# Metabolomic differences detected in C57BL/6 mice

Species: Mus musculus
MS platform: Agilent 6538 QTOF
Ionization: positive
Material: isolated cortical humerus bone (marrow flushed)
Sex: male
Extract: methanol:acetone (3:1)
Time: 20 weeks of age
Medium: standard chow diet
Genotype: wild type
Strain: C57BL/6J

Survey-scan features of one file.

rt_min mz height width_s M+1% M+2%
13.70 139.104 1.5e3 25 - -
13.72 215.083 1.4e3 8 - -
13.79 138.101 8.1e3 11 - -
13.81 111.940 2.0e3 41 - -
13.83 305.154 1.8e3 20 - -
13.88 285.276 2.7e3 37 - -
13.95 212.140 1.5e3 10 - -
14.04 231.905 1.8e3 84 - -
14.06 137.962 3.1e3 42 - -
14.08 102.127 1.8e3 14 - -
14.08 125.984 1.7e3 35 - -
14.08 114.955 1.6e3 35 - -
14.08 305.148 1.5e3 16 - -
14.13 217.103 3.1e3 31 - -
14.15 110.941 1.9e3 59 - -
14.17 137.106 2.7e3 52 - -
14.17 121.086 1.5e3 22 - -
14.35 143.991 1.8e3 15 - -
14.35 305.154 1.6e3 22 - -
14.40 126.957 1.6e3 10 - -
14.42 102.127 1.4e3 11 - -
14.44 141.957 2.0e3 15 - -
14.44 220.932 1.6e3 31 - -
14.49 138.101 7.5e3 52 - -
14.51 143.995 2.3e3 110 - -
14.51 111.943 1.7e3 26 - -
14.51 126.961 1.6e3 18 - -
14.51 297.164 1.4e3 16 - -
14.60 217.097 4.2e3 102 - -
14.67 137.102 3.3e3 14 - -
14.69 243.936 1.5e3 80 - -
14.79 217.103 3.6e3 31 - -
14.79 120.964 2.9e3 46 - -
14.81 285.276 2.4e3 40 - -
14.81 148.110 1.6e3 12 - -
14.88 214.915 3.7e3 132 - -
14.88 244.915 2.4e3 109 - -
14.88 285.271 2.0e3 15 - -
14.88 297.164 1.4e3 46 - -
14.92 138.994 2.0e3 20 - -
14.94 137.106 2.6e3 18 - -
14.94 111.943 1.8e3 42 - -
14.94 305.154 1.6e3 18 - -
15.01 174.143 3.8e3 193 - -
15.01 141.957 2.3e3 27 - -
15.01 116.928 1.7e3 8 - -
15.01 300.910 1.4e3 27 - -
15.06 114.955 1.5e3 15 - -
15.08 141.953 2.2e3 75 - -
15.13 143.991 2.3e3 29 - -
15.13 111.940 1.7e3 42 - -
15.15 161.977 1.4e3 67 - -
15.15 125.984 1.4e3 42 - -
15.17 114.951 1.7e3 5 - -
15.19 1221.976 1.6e3 278 - -
15.22 114.088 1.6e3 15 - -
15.22 158.972 1.5e3 12 - -
15.24 220.927 1.5e3 23 - -
15.26 353.263 2.1e3 172 - -
15.26 305.154 1.6e3 25 - -
15.28 217.097 3.4e3 12 - -
15.35 137.106 2.4e3 42 - -
15.35 126.965 1.6e3 10 - -
15.38 164.925 1.9e3 18 - -
15.44 120.968 2.4e3 37 - -
15.44 218.910 1.6e3 14 - -
15.47 220.932 1.8e3 54 - -
15.47 162.123 1.5e3 35 - -
15.47 125.984 1.5e3 11 - -
15.51 99.998 1.5e3 38 - -
15.53 108.077 2.4e3 45 - -
15.53 285.271 1.9e3 22 - -
15.56 162.916 1.5e3 61 - -
15.60 143.995 2.3e3 18 - -
15.67 161.981 1.6e3 11 - -
15.72 148.110 1.8e3 71 - -
15.74 120.964 2.8e3 37 - -
15.78 108.961 1.7e3 15 - -
15.78 114.955 1.5e3 7 - -
15.83 141.957 1.9e3 8 - -
15.83 116.928 1.5e3 15 - -
15.85 217.097 4.3e3 33 - -
15.88 161.977 1.4e3 14 - -
15.90 301.134 1.7e3 74 - -
15.92 124.963 3.5e3 89 - -
15.92 142.974 2.4e3 20 - -
15.92 245.095 1.4e3 14 - -
15.94 111.940 1.6e3 14 - -
15.99 142.970 2.2e3 11 - -
15.99 285.276 1.9e3 57 - -
15.99 305.154 1.7e3 7 - -
16.01 120.968 2.3e3 8 - -
16.03 138.097 6.5e3 52 - -
16.03 137.102 2.3e3 5 - -
16.03 164.925 1.4e3 40 - -
16.08 114.951 2.0e3 14 - -
16.12 130.155 1.9e3 7 - -
16.12 162.123 1.4e3 8 - -
16.15 142.974 2.9e3 35 - -
16.22 102.937 1.6e3 12 - -
16.24 353.263 2.4e3 44 - -
16.24 285.271 1.9e3 16 - -
16.26 105.068 1.4e3 14 - -
16.28 141.957 2.4e3 10 - -
16.31 110.941 2.0e3 108 - -
16.31 114.955 1.8e3 8 - -
16.31 161.977 1.5e3 26 - -
16.31 116.973 1.5e3 30 - -
16.33 126.124 2.4e3 27 - -
16.37 217.097 3.7e3 12 - -
16.42 195.909 1.5e3 20 - -
16.44 138.097 5.2e3 12 - -
16.51 126.957 1.5e3 20 - -
16.53 143.991 1.5e3 11 - -
16.56 102.053 1.8e3 31 - -
16.56 143.995 1.7e3 67 - -
16.60 116.973 1.8e3 7 - -
16.69 141.953 3.2e3 53 - -
16.72 285.276 2.7e3 16 - -
16.74 138.097 4.4e3 19 - -
16.74 198.909 2.4e3 49 - -
16.85 217.097 3.7e3 22 - -
16.85 294.896 2.2e3 161 - -
16.85 231.905 2.0e3 37 - -
16.85 102.951 1.4e3 12 - -
16.87 158.972 1.7e3 52 - -
16.92 125.984 2.2e3 34 - -
16.94 114.955 1.9e3 29 - -
16.99 136.057 2.9e3 34 - -
17.06 138.101 3.7e3 26 - -
17.06 114.951 2.8e3 11 - -
17.06 226.948 2.4e3 68 - -
17.08 193.159 1.5e3 5 - -
17.21 116.973 2.5e3 18 - -
17.21 126.961 2.0e3 14 - -
17.21 111.943 1.5e3 15 - -
17.24 120.968 3.7e3 11 - -
17.24 117.931 1.8e3 26 - -
17.28 135.001 2.0e3 18 - -
17.28 285.276 2.0e3 22 - -
17.28 231.905 1.5e3 20 - -
17.28 102.053 1.5e3 30 - -
17.33 105.008 1.5e3 10 - -
17.35 130.998 2.5e3 112 - -
17.40 107.006 2.9e3 196 - -
17.42 141.957 4.6e3 11 - -
17.44 217.097 3.0e3 25 - -
17.44 136.110 2.3e3 7 - -
17.49 113.006 1.2e4 131 - -
17.53 150.123 1.4e3 18 - -
17.56 114.951 2.1e3 11 - -
17.56 111.940 1.9e3 49 - -
17.58 99.998 2.1e3 174 - -
17.58 137.102 2.0e3 27 - -
17.58 231.900 1.6e3 10 - -
17.58 125.984 1.4e3 29 - -
17.65 123.962 4.3e3 30 - -
17.65 147.028 3.0e3 226 - -
17.65 126.961 1.6e3 11 - -
17.71 138.097 3.4e3 50 - -
17.71 285.276 1.8e3 14 - -
17.76 161.977 2.1e3 14 - -
17.76 126.062 1.6e3 10 - -
17.78 244.915 3.8e3 200 - -
17.78 143.995 1.9e3 95 - -
17.80 270.912 1.8e3 20 - -
17.83 214.915 3.1e3 185 - -
17.83 193.991 1.7e3 19 - -
17.85 142.974 2.9e3 95 - -
17.85 248.893 1.4e3 52 - -
17.85 150.933 1.4e3 8 - -
17.87 111.940 1.7e3 10 - -
17.92 217.097 3.9e3 22 - -
17.92 166.936 3.8e3 173 - -
17.94 137.106 1.4e3 27 - -
17.96 168.933 3.0e3 146 - -
17.96 111.943 2.0e3 14 - -
17.99 192.937 4.8e3 218 - -
17.99 137.962 3.6e3 69 - -
17.99 102.053 2.3e3 11 - -
17.99 381.291 1.5e3 31 - -
18.01 231.905 2.0e3 15 - -
18.05 217.103 3.5e3 11 - -
18.05 301.134 1.8e3 40 - -
18.08 220.932 1.8e3 8 - -
18.10 285.271 2.5e3 45 21 -
18.15 297.164 1.4e3 33 - -
18.19 136.996 5.6e3 8 - -
18.19 138.101 3.4e3 25 - -
18.19 425.210 1.4e3 45 - -
18.19 210.901 1.4e3 29 - -
18.21 168.951 2.3e3 15 - -
18.24 217.097 3.6e3 7 - -
18.24 105.008 2.1e3 8 - -
18.26 130.998 3.1e3 44 - -
18.26 137.962 3.0e3 25 - -
18.30 172.856 1.6e3 8 - -
18.33 1559.909 1.4e3 253 - -
18.37 204.889 2.0e3 35 - -
18.40 139.959 1.7e3 20 - -
18.42 134.887 2.1e3 11 - -
18.42 201.883 1.9e3 135 - -
18.44 138.097 2.7e3 48 - -
18.44 121.968 1.5e3 23 - -
18.44 210.906 1.4e3 46 - -
18.46 140.956 1.0e4 229 - -
18.46 194.932 9.4e3 354 - -
18.46 285.276 2.8e3 20 - -
18.46 152.901 1.7e3 40 - -
18.49 126.965 1.9e3 10 - -
18.51 226.948 2.2e3 30 - -
18.53 168.933 3.0e3 16 - -
18.53 1259.932 1.7e3 272 - -
18.55 123.962 8.0e3 174 - -
18.58 231.905 1.6e3 29 - -
18.60 105.008 1.5e3 11 - -
18.62 230.884 5.9e3 102 - -
18.62 342.231 1.6e3 45 - -
18.64 130.998 2.9e3 10 - -
18.64 152.901 2.0e3 97 - -
18.67 150.912 2.3e3 15 - -
18.67 285.271 2.0e3 20 - -
18.69 120.968 6.8e3 11 - -
18.69 217.857 1.4e3 15 - -
18.71 246.857 2.8e3 69 - -
18.71 134.891 2.7e3 44 - -
18.71 191.938 2.3e3 99 - -
18.71 202.868 1.4e3 20 - -
18.74 107.947 8.0e3 185 - -
18.74 126.124 2.1e3 40 - -
18.76 172.856 2.6e3 30 - -
18.78 130.155 1.8e3 5 - -
18.78 305.148 1.5e3 29 - -
18.80 181.981 6.8e3 238 - -
18.80 136.927 6.1e3 29 - -
18.80 158.972 2.9e3 23 - -
18.83 142.974 2.8e3 59 - -
18.83 220.932 1.9e3 23 - -
18.85 116.973 4.0e3 129 - -
18.85 125.984 2.2e3 69 - -
18.87 110.941 5.3e3 176 - -
18.87 114.955 4.5e3 211 - -
18.87 137.962 3.0e3 76 - -
18.87 240.953 2.4e3 33 - -
18.89 245.095 1.4e3 53 - -
18.92 100.928 9.6e3 181 - -
18.96 138.101 2.6e3 11 - -
19.03 214.910 2.8e3 11 - -
19.03 168.951 2.6e3 20 - -
19.03 150.912 2.1e3 10 - -
19.03 208.906 2.1e3 97 - -
19.03 149.905 1.8e3 12 - -
19.03 204.884 1.5e3 37 - -
19.05 150.123 1.5e3 53 - -
19.12 128.948 3.8e3 98 - -
19.12 175.915 2.2e3 48 - -
19.14 115.956 9.7e3 211 - -
19.14 136.996 5.5e3 15 - -
19.14 217.097 4.4e3 46 - -
19.14 413.261 2.9e3 268 - -
19.17 214.915 3.6e3 8 - -
19.17 172.856 2.2e3 52 - -
19.19 133.924 2.9e3 218 - -
19.19 240.953 2.0e3 90 - -
19.21 102.937 4.0e3 206 - -
19.21 285.271 2.1e3 15 - -
19.21 150.929 1.6e3 11 - -
19.24 168.933 2.7e3 7 - -
19.26 1221.976 2.3e3 229 - -
19.26 102.053 2.3e3 20 - -
19.26 145.925 1.9e3 34 - -
19.26 109.099 1.5e3 11 - -
19.26 162.903 1.4e3 18 - -
19.28 138.994 3.2e3 191 - -
19.28 149.901 1.8e3 14 - -
19.28 266.954 1.5e3 99 - -
19.30 168.951 3.1e3 74 - -
19.30 231.905 1.6e3 16 - -
19.35 111.940 2.4e3 16 - -
19.37 117.931 3.7e3 172 - -
19.37 193.923 1.9e3 30 - -
19.37 121.968 1.6e3 50 - -
19.39 99.998 1.7e3 12 - -
19.42 141.953 8.3e3 121 - -
19.44 136.927 6.5e3 34 - -
19.44 134.891 1.9e3 8 - -
19.44 198.909 1.5e3 84 - -
19.46 178.024 1.9e3 173 - -
19.46 126.957 1.7e3 11 - -
19.48 214.915 3.5e3 61 - -
19.53 149.905 1.7e3 15 - -
19.55 132.899 3.5e3 106 - -
19.58 285.271 2.2e3 25 - -
19.60 217.954 1.6e3 8 - -
19.62 138.101 2.5e3 14 - -
19.64 220.927 1.5e3 18 - -
19.69 158.976 2.5e3 11 - -
19.73 217.103 3.6e3 8 - -
19.76 161.977 2.4e3 33 - -
19.76 191.938 1.7e3 40 - -
19.76 248.893 1.4e3 41 - -
19.78 126.961 2.0e3 42 - -
19.80 120.964 7.3e3 49 - -
19.83 164.992 3.2e3 170 - -
19.85 226.948 1.9e3 20 - -
19.87 137.958 2.2e3 12 - -
19.89 214.910 3.0e3 20 - -
19.94 136.996 6.0e3 16 - -
19.94 134.891 2.0e3 15 - -
19.94 193.923 1.9e3 20 - -
19.96 125.984 2.0e3 84 - -
19.98 244.915 2.5e3 79 - -
19.98 126.062 1.4e3 10 - -
20.01 130.922 4.0e3 148 - -
20.03 231.900 1.5e3 15 - -
20.03 121.968 1.4e3 35 - -
20.08 116.928 3.2e3 8 - -
20.08 142.974 2.6e3 45 - -
20.10 100.953 8.3e3 29 - -
20.12 231.905 1.5e3 30 - -
20.14 217.097 4.7e3 34 - -
20.19 102.053 2.5e3 98 - -
20.23 149.901 1.9e3 53 - -
20.26 158.972 2.9e3 78 - -
20.26 134.988 1.7e3 18 - -
20.28 156.887 2.3e3 59 - -
20.28 99.998 1.4e3 14 - -
20.35 193.991 1.8e3 20 - -
20.35 126.957 1.7e3 15 - -
20.39 110.067 2.5e3 168 - -
20.42 147.087 2.3e3 18 - -
20.42 1521.954 1.7e3 248 - -
20.46 152.901 1.4e3 18 - -
20.48 137.962 2.6e3 76 - -
20.48 220.932 1.7e3 72 - -
20.48 178.903 1.5e3 10 - -
20.53 136.927 6.4e3 59 - -
20.55 285.276 1.7e3 11 - -
20.57 108.957 4.0e3 234 - -
20.57 158.976 3.4e3 22 - -
20.60 195.909 3.8e3 121 - -
20.60 126.965 1.6e3 10 - -
20.62 125.091 1.9e3 10 - -
20.62 111.943 1.9e3 22 - -
20.62 150.912 1.7e3 35 - -
20.62 220.927 1.6e3 11 - -
20.64 214.910 3.4e3 11 - -
20.67 193.991 1.8e3 59 - -
20.69 217.103 3.3e3 11 16 -
20.69 149.042 2.2e3 69 - -
20.71 120.964 5.4e3 22 - -
20.76 142.974 2.7e3 68 - -
20.76 147.028 2.0e3 60 - -
20.76 266.954 1.6e3 14 - -
20.78 214.915 2.6e3 40 - -
20.80 158.972 2.8e3 30 - -
20.80 150.929 1.6e3 14 - -
20.82 128.948 2.5e3 26 - -
20.85 178.024 1.4e3 31 - -
20.87 168.951 2.4e3 42 - -
20.87 161.977 2.2e3 22 - -
20.87 138.097 1.9e3 30 - -
20.89 217.097 4.8e3 65 - -
20.89 132.899 2.8e3 31 - -
20.92 176.926 5.3e3 187 - -
20.92 152.901 1.4e3 14 - -
20.94 116.928 3.3e3 37 - -
20.94 297.164 1.4e3 16 - -
20.98 226.948 2.1e3 60 - -
21.01 136.996 5.1e3 7 - -
21.01 149.901 2.2e3 12 - -
21.01 146.077 1.5e3 76 - -
21.03 120.968 4.5e3 16 - -
21.03 1243.956 2.5e3 217 - -
21.07 214.910 2.5e3 33 - -
21.07 133.008 1.5e3 15 - -
21.10 126.961 2.0e3 49 - -
21.10 111.943 1.6e3 29 - -
21.14 353.263 3.0e3 161 - -
21.14 160.982 2.1e3 27 - -
21.14 109.099 1.6e3 25 - -
21.19 381.291 2.1e3 15 - -
21.26 153.000 1.4e3 15 - -
21.28 136.927 4.8e3 31 - -
21.32 267.113 1.7e3 10 - -
21.35 257.242 4.4e3 79 19 -
21.35 285.276 3.0e3 34 - -
21.35 120.964 2.7e3 10 - -
21.35 267.261 1.6e3 16 - -
21.37 425.210 2.0e3 34 - -
21.41 215.083 1.5e3 19 - -
21.44 217.103 4.9e3 16 - -
21.44 301.134 1.7e3 49 - -
21.44 126.062 1.5e3 30 - -
21.46 285.271 2.7e3 18 - -
21.46 248.893 1.7e3 10 - -
21.46 126.957 1.7e3 10 - -
21.46 239.234 1.4e3 30 - -
21.51 138.101 4.3e3 12 - -
21.51 288.918 1.4e3 16 - -
